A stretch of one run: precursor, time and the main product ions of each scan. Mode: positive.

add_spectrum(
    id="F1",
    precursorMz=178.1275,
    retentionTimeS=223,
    mzs=[84.9634, 85.0272, 119.0481, 124.9678, 126.0438, 135.9697, 136.9596, 140.9488, 154.9459, 155.9730, 156.0638, 162.9540, 167.0277, 172.9467],
    intensities=[39, 39, 100, 61, 41, 41, 34, 24, 49, 27, 23, 48, 68, 31]
)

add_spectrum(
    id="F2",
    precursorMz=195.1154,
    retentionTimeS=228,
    mzs=[128.9796, 135.0447, 151.0506, 151.0991, 170.9102, 170.9702, 195.1173],
    intensities=[8, 25, 6, 5, 7, 9, 100]
)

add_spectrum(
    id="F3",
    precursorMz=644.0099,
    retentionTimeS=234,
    mzs=[170.9470, 265.1116, 308.9637, 331.0383, 331.1676, 372.9911, 497.9871, 500.7850, 506.1277, 526.0273, 534.0765, 545.0544, 567.0362, 576.9918, 577.3391, 583.5877, 585.1281, 586.8758, 600.9844, 603.0391, 605.1161, 616.6547, 625.0718, 628.8727, 640.9972, 644.0145],
    intensities=[9, 5, 8, 5, 8, 5, 9, 9, 8, 8, 5, 7, 6, 7, 5, 11, 8, 6, 8, 11, 6, 7, 6, 5, 15, 100]
)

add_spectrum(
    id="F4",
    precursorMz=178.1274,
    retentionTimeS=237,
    mzs=[91.0545, 119.0488, 124.9905, 131.0112, 135.9326, 136.9309, 152.9662, 154.9371, 158.9713],
    intensities=[20, 100, 26, 29, 21, 34, 21, 22, 49]
)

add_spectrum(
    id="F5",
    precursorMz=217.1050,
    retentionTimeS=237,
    mzs=[92.9005, 97.9872, 132.9422, 133.9248, 152.8959, 166.9489, 195.9257, 212.9465, 217.1037],
    intensities=[8, 7, 11, 7, 6, 7, 5, 11, 100]
)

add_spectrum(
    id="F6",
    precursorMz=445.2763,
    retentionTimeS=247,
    mzs=[175.1326, 201.9950, 203.1815, 227.0686, 254.9293, 281.0273, 290.8469, 297.0905, 300.9377, 303.0324, 341.2421, 361.0231, 370.4272, 383.0719, 386.0334, 387.0227, 390.7934, 404.9590, 423.9283, 425.2493, 425.3066, 438.7987, 443.3019, 445.2710],
    intensities=[11, 11, 6, 6, 10, 15, 5, 6, 6, 8, 8, 8, 9, 6, 6, 7, 8, 7, 8, 6, 6, 7, 7, 100]
)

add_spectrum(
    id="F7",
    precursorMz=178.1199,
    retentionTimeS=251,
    mzs=[91.0551, 119.0496, 149.0136, 151.1919, 153.9105, 153.9611, 154.9049, 165.0560, 178.1238],
    intensities=[5, 19, 11, 10, 7, 6, 6, 6, 100]
)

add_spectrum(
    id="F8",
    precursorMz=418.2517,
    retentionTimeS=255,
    mzs=[113.9663, 139.0750, 152.9742, 179.0798, 219.9700, 275.1045, 280.2272, 285.9028, 335.2512, 371.2461, 377.1472],
    intensities=[76, 48, 48, 55, 70, 85, 100, 48, 52, 64, 55]
)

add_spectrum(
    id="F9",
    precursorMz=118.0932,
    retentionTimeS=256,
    mzs=[90.7998, 103.9234],
    intensities=[100, 39]
)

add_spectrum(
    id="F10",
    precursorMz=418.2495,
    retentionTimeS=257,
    mzs=[82.9498, 105.0679, 115.9852, 133.0854, 141.9623, 163.9480, 183.1018, 280.8452, 307.1906, 329.0927, 338.0674, 351.9741, 354.1664, 363.8099, 371.2458, 409.9727, 413.8127, 415.9596, 418.2522],
    intensities=[38, 27, 44, 42, 26, 26, 36, 37, 74, 36, 47, 44, 36, 23, 68, 37, 37, 32, 100]
)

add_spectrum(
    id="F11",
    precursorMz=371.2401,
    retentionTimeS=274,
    mzs=[83.0655, 89.0593, 139.0794, 173.9473, 181.0902, 186.0500, 245.9505, 247.9306, 271.9377, 275.0217, 284.9406, 298.0026, 299.9601, 317.9656, 327.0739, 339.0035, 346.9937, 348.0029, 348.0776, 348.9986, 349.9833, 351.0297, 351.2588, 351.3923, 353.9557, 357.9995, 369.2621, 371.2377],
    intensities=[8, 7, 7, 7, 5, 7, 6, 5, 7, 8, 7, 9, 6, 10, 11, 8, 9, 9, 5, 7, 9, 7, 6, 5, 6, 7, 6, 100]
)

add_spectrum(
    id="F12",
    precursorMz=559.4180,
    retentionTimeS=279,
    mzs=[117.0933, 133.9686, 157.1286, 175.1281, 209.0432, 232.1618, 233.1765, 234.1824, 237.1136, 250.8951, 251.1824, 252.1982, 283.0631, 291.2182, 296.8809, 298.9227, 316.8972, 358.9880, 428.8911, 429.2890, 469.7202, 476.9901, 520.1198, 523.3802, 541.3915, 544.3993, 555.1984, 559.4212],
    intensities=[100, 22, 59, 23, 28, 23, 55, 30, 28, 33, 26, 24, 49, 54, 28, 23, 37, 34, 27, 27, 50, 34, 27, 23, 57, 26, 22, 63]
)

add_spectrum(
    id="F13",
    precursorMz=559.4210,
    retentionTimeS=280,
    mzs=[86.0979, 101.0579, 103.0677, 115.0760, 117.0904, 173.1161, 175.1323, 176.1360, 231.1514, 233.1733, 239.1446, 251.1868, 291.2125, 349.2590, 353.0297, 373.0678, 407.3097, 433.1617, 475.4246, 483.0611, 495.3975, 515.3184, 519.0118, 520.9792, 534.9994, 541.3871, 542.4012, 559.4249],
    intensities=[12, 12, 17, 18, 84, 33, 29, 13, 12, 28, 31, 12, 16, 13, 14, 16, 16, 16, 23, 13, 17, 18, 21, 22, 20, 100, 38, 34]
)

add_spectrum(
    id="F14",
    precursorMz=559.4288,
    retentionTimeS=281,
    mzs=[99.0824, 99.9882, 115.0739, 117.0909, 175.1376, 195.0436, 233.1758, 246.9092, 250.9611, 279.0986, 291.2180, 292.2290, 367.1200, 407.3544, 419.9957, 453.8994, 479.4646, 483.0338, 483.3781, 489.4875, 492.5892, 511.0196, 511.9988, 541.3923, 542.3393, 542.3908, 543.4156, 557.1708],
    intensities=[16, 12, 12, 24, 37, 10, 27, 15, 13, 16, 15, 11, 17, 18, 27, 13, 14, 12, 21, 16, 11, 11, 14, 100, 11, 34, 11, 11]
)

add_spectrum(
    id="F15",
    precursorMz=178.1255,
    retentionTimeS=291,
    mzs=[91.0539, 119.0488, 121.1016, 151.0812, 155.9346, 159.0088, 172.9535, 178.1224],
    intensities=[8, 11, 5, 7, 6, 5, 6, 100]
)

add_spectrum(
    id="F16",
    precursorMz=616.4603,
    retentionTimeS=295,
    mzs=[182.9680, 210.9184, 212.9151, 227.9274, 228.9082, 242.9216, 243.9436, 244.9265, 245.9421, 246.9230, 247.9286, 249.9888, 250.9265, 266.9307, 269.9389, 287.9464, 290.9233, 292.2266, 309.9511, 332.9320, 349.9673, 353.9522, 373.9664, 393.9698, 413.9787, 540.0068, 558.0289, 616.4561],
    intensities=[29, 43, 36, 25, 56, 25, 32, 45, 100, 26, 44, 28, 25, 32, 52, 33, 36, 25, 29, 24, 30, 25, 33, 35, 29, 82, 41, 54]
)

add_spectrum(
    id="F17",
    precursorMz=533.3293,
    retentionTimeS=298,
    mzs=[133.9747, 152.1004, 178.8919, 229.1374, 255.0921, 307.1914, 333.1635, 340.0835, 409.1570, 429.2844, 431.1990, 463.0000, 470.8998, 470.9498, 488.3632, 489.2404, 526.4032, 531.1863, 533.3321],
    intensities=[6, 11, 6, 4, 7, 8, 6, 6, 5, 5, 6, 6, 5, 5, 5, 5, 6, 6, 100]
)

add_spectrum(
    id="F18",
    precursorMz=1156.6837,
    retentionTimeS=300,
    mzs=[184.1651, 214.0814, 232.0912, 258.1115, 327.1664, 338.2109, 341.1767, 345.1783, 407.2280, 411.1874, 425.2408, 430.2565, 443.2522, 488.2684, 538.3250, 539.3328, 541.2970, 556.3253, 583.2542, 669.4152, 670.4302, 859.5012, 945.5229, 946.5703, 1084.6676, 1129.7073, 1136.8567, 1156.6780],
    intensities=[13, 24, 19, 12, 9, 17, 11, 9, 11, 10, 11, 16, 30, 21, 30, 21, 10, 19, 9, 34, 27, 11, 15, 11, 11, 12, 9, 100]
)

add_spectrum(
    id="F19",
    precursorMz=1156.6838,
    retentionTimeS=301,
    mzs=[212.1647, 213.1711, 223.0964, 241.1403, 310.2263, 327.1732, 338.2047, 414.0461, 420.7986, 425.2419, 442.2680, 443.2679, 444.2570, 538.3250, 539.3272, 556.3359, 601.3414, 669.4143, 670.4161, 734.4227, 801.4577, 801.5105, 859.5051, 908.5045, 945.5366, 1025.5912, 1139.6610, 1156.6823],
    intensities=[11, 13, 11, 14, 10, 13, 12, 10, 10, 38, 15, 18, 11, 29, 14, 32, 12, 41, 22, 15, 16, 13, 18, 12, 37, 13, 17, 100]
)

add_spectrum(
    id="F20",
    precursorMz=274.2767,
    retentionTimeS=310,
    mzs=[88.0740, 244.0851, 256.2633, 274.2733],
    intensities=[7, 5, 6, 100]
)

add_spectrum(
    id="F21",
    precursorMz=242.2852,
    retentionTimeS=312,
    mzs=[211.8561, 242.2831],
    intensities=[9, 100]
)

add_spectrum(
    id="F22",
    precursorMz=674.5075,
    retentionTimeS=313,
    mzs=[117.0896, 174.9002, 175.1337, 193.1429, 336.0743, 350.2588, 400.1397, 409.0591, 452.7712, 592.9827, 600.7672, 604.9973, 631.0096, 657.4733, 674.5093],
    intensities=[69, 25, 89, 27, 16, 23, 33, 20, 27, 22, 30, 21, 26, 54, 100]
)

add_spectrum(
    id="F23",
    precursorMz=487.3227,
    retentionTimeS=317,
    mzs=[107.0855, 261.0171, 266.1196, 287.9459, 302.8752, 313.2743, 367.2152, 420.8919, 423.1697, 431.0864, 441.8013, 445.2836, 449.0989, 450.2875, 460.1768, 465.1365, 485.1831, 487.3246],
    intensities=[11, 6, 7, 5, 4, 5, 5, 5, 5, 7, 5, 5, 5, 5, 6, 5, 6, 100]
)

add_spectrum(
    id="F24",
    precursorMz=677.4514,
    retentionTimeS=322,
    mzs=[154.9398, 175.1276, 243.0669, 337.0216, 349.0200, 426.1778, 538.0204, 607.0236, 620.0643, 627.3248, 636.9814, 638.2309, 641.0179, 652.9481, 654.9120, 662.4260, 674.9799, 677.4506],
    intensities=[6, 6, 9, 6, 8, 5, 5, 5, 5, 7, 5, 4, 8, 5, 5, 5, 7, 100]
)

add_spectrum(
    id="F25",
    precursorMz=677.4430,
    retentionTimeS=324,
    mzs=[117.0891, 213.0069, 260.9960, 308.8999, 332.9666, 343.7949, 371.1673, 576.5156, 600.0070, 601.8260, 606.9686, 609.5264, 632.0178, 633.0073, 654.0207, 662.7310, 663.3405, 674.4932, 675.2114, 675.5284, 677.4405],
    intensities=[6, 4, 7, 6, 8, 4, 5, 6, 5, 4, 8, 9, 4, 7, 4, 6, 6, 5, 10, 4, 100]
)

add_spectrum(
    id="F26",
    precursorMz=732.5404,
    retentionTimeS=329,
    mzs=[117.0942, 131.0692, 153.0367, 175.1300, 441.0676, 563.5160, 576.1911, 581.4300, 623.0251, 685.0398, 707.0720, 715.5528, 717.0333, 732.5353],
    intensities=[45, 42, 26, 30, 23, 44, 22, 32, 27, 30, 30, 73, 26, 100]
)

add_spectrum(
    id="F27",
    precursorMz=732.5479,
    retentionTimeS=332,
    mzs=[81.0721, 117.0944, 175.1335, 184.0708, 197.0766, 238.0924, 249.0135, 262.1684, 291.2172, 333.1282, 349.2531, 370.0088, 407.3101, 428.0823, 524.0144, 575.9442, 629.3350, 658.4564, 669.1137, 680.0067, 715.5245, 728.4656, 730.9491, 732.5544],
    intensities=[10, 11, 8, 9, 12, 8, 8, 14, 26, 14, 7, 8, 16, 10, 7, 8, 11, 10, 8, 8, 22, 13, 10, 100]
)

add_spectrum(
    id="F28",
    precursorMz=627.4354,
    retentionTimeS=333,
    mzs=[87.0404, 99.9693, 143.0140, 167.9703, 185.0176, 205.9238, 215.9921, 235.9260, 251.8507, 270.9948, 289.9522, 331.9540, 368.3400, 375.9755, 400.9653, 415.9683, 460.0038, 475.9701, 478.0057, 511.7579, 539.2267, 542.0056, 543.0218, 560.0133, 623.9335, 624.0359, 625.0366, 625.2410],
    intensities=[7, 8, 9, 9, 7, 6, 6, 8, 8, 9, 8, 6, 11, 13, 9, 7, 8, 8, 8, 8, 8, 8, 9, 10, 11, 100, 26, 11]
)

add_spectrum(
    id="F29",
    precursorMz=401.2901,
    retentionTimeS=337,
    mzs=[115.9557, 123.1227, 125.0154, 133.9703, 151.9837, 163.0156, 171.0371, 211.0351, 220.0187, 226.9477, 227.2139, 243.0957, 348.8983, 352.9049, 356.9930, 358.0088, 366.9883, 369.1577, 373.9581, 377.0114, 378.0008, 384.9613, 399.1987, 399.2648, 401.2849],
    intensities=[10, 9, 8, 7, 9, 9, 6, 8, 8, 5, 7, 7, 7, 9, 19, 11, 10, 6, 9, 17, 7, 7, 5, 36, 100]
)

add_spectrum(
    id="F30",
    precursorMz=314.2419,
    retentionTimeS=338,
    mzs=[96.0895, 111.0783, 167.1416, 242.2166, 249.8562, 267.2370, 273.1487, 274.9699, 299.1400],
    intensities=[46, 59, 62, 57, 57, 100, 59, 54, 65]
)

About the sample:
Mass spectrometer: maXis
Study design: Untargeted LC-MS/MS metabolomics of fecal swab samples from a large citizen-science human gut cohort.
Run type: blank
Title: AmericanGut3K dataset
Tags: Fecal
Repository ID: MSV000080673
